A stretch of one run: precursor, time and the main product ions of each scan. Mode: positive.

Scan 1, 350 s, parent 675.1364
1) 109.1013=7
2) 173.1572=5
3) 227.1262=5
4) 227.1999=15
5) 241.1994=5
6) 327.0708=5
7) 328.0783=8
8) 332.1887=4
9) 337.1023=4
10) 349.0593=100
11) 349.1928=4
12) 349.6779=4
13) 350.0646=23
14) 351.0649=4
15) 352.2123=5
16) 365.1292=6
17) 367.0713=8
18) 390.1595=5
19) 418.1294=4
20) 666.9247=12
21) 669.4019=10
22) 669.9099=5

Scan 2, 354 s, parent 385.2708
1) 95.0805=67
2) 113.9772=73
3) 116.0882=67
4) 138.0862=67
5) 141.0857=67
6) 182.1150=57
7) 198.0758=100
8) 203.1821=63
9) 241.0295=63
10) 293.1838=63
11) 307.1854=67
12) 325.1529=73
13) 327.0665=67
14) 342.1804=87
15) 342.2098=63
16) 350.2485=90
17) 369.2745=80
18) 383.2237=70
19) 383.2782=63

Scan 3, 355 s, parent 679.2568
1) 137.0602=6
2) 138.0956=6
3) 184.0688=6
4) 189.0435=6
5) 229.2128=6
6) 309.1891=6
7) 321.1681=7
8) 337.1028=100
9) 338.1075=19
10) 339.1093=13
11) 341.2403=10
12) 347.2267=6
13) 365.1352=48
14) 366.1381=20
15) 367.1337=6
16) 399.2125=6
17) 422.3070=6
18) 438.7954=6
19) 488.2555=7
20) 493.2942=6
21) 533.3312=6
22) 661.3923=6

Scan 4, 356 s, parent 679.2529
1) 107.1175=8
2) 135.1190=8
3) 141.1189=6
4) 211.1024=7
5) 223.1655=7
6) 227.2081=6
7) 248.0779=6
8) 253.2243=7
9) 275.1255=7
10) 308.0260=7
11) 316.2028=9
12) 337.1021=100
13) 338.1069=14
14) 363.1693=9
15) 365.1348=61
16) 366.1367=24
17) 375.3793=6
18) 388.1437=7
19) 477.2996=7
20) 675.9259=7
21) 677.3928=7
22) 679.2464=6

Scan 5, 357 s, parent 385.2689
1) 95.0786=5
2) 132.0467=5
3) 133.1066=6
4) 138.0875=16
5) 140.9890=5
6) 143.1026=5
7) 147.1141=5
8) 149.0932=5
9) 155.0680=5
10) 193.1301=4
11) 196.0923=59
12) 197.0957=8
13) 200.9637=5
14) 233.0925=5
15) 261.1279=5
16) 261.2179=5
17) 290.2569=5
18) 322.3056=7
19) 347.2557=4
20) 351.2459=5
21) 353.2737=5
22) 385.2658=100

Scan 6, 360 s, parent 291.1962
1) 125.0905=61
2) 134.1040=70
3) 147.1165=76
4) 149.0253=100
5) 168.1474=61
6) 176.0391=67
7) 191.1514=70
8) 197.1851=73
9) 201.1187=79
10) 226.2263=67
11) 237.2205=61
12) 254.2313=61
13) 271.2271=91
14) 289.1823=52
15) 289.2890=61

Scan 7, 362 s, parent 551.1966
1) 95.0882=7
2) 105.0334=38
3) 106.0337=10
4) 107.0845=6
5) 133.0973=7
6) 149.0595=100
7) 150.0613=16
8) 164.0807=8
9) 177.1328=7
10) 193.0847=53
11) 194.0938=9
12) 195.0959=7
13) 228.2009=7
14) 257.1113=8
15) 278.2156=7
16) 317.1790=6
17) 341.1041=19
18) 342.1127=8
19) 351.1533=8
20) 385.1253=15
21) 451.2217=8
22) 536.8213=7

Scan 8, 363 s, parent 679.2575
1) 144.0770=10
2) 163.0383=8
3) 219.0708=9
4) 230.1392=10
5) 232.1251=8
6) 242.0245=8
7) 296.0607=9
8) 319.1970=8
9) 320.1924=12
10) 337.1028=67
11) 337.2065=11
12) 338.1073=20
13) 339.1082=8
14) 365.1342=100
15) 365.2293=9
16) 366.1382=28
17) 441.2057=10
18) 466.1458=8
19) 663.4080=8
20) 676.3213=8
21) 677.2742=8
22) 677.3617=11

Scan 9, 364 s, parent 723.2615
1) 244.0205=4
2) 245.1430=4
3) 250.8254=5
4) 257.1592=4
5) 285.1042=4
6) 298.2233=4
7) 331.2544=4
8) 338.0337=4
9) 365.1332=9
10) 379.1526=6
11) 380.0700=4
12) 381.1088=100
13) 382.1130=25
14) 383.1079=18
15) 384.1134=6
16) 388.9979=5
17) 424.1720=4
18) 687.8351=4
19) 695.6263=5
20) 704.3793=5
21) 720.4635=4
22) 721.4792=9

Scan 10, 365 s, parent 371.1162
1) 105.0323=100
2) 106.0337=12
3) 120.1002=8
4) 130.9841=8
5) 146.0909=10
6) 163.0731=49
7) 164.0769=20
8) 181.0118=8
9) 210.0261=9
10) 282.2444=8
11) 284.2655=8
12) 293.0297=16
13) 310.1159=10
14) 313.0533=13
15) 324.3252=20
16) 353.2781=15
17) 354.3122=8
18) 357.0327=9
19) 368.1410=10
20) 369.0997=15
21) 369.2591=10
22) 371.1167=45

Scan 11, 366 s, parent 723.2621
1) 105.0361=6
2) 182.1102=3
3) 192.1009=4
4) 252.1180=4
5) 265.1592=4
6) 283.1772=4
7) 365.1360=8
8) 369.0273=4
9) 371.1998=3
10) 378.2582=3
11) 381.1073=100
12) 382.1111=26
13) 382.1756=4
14) 383.1131=11
15) 383.6677=4
16) 392.2199=4
17) 418.1497=4
18) 427.1117=3
19) 471.2679=4
20) 521.5326=3
21) 556.8120=4
22) 710.2432=3

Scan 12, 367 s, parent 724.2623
1) 135.0807=3
2) 137.0950=3
3) 141.9703=3
4) 163.0730=3
5) 244.1541=4
6) 277.1788=3
7) 284.0946=3
8) 293.1941=4
9) 365.1360=4
10) 366.1400=5
11) 367.1163=3
12) 369.2221=3
13) 374.1859=3
14) 381.1068=100
15) 382.1109=24
16) 382.1853=3
17) 383.1078=10
18) 383.1667=3
19) 384.1095=4
20) 414.0737=3
21) 655.4078=4
22) 679.3309=3

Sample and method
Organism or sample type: Homo sapiens
MS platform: maXis
This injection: material: skin swab
Data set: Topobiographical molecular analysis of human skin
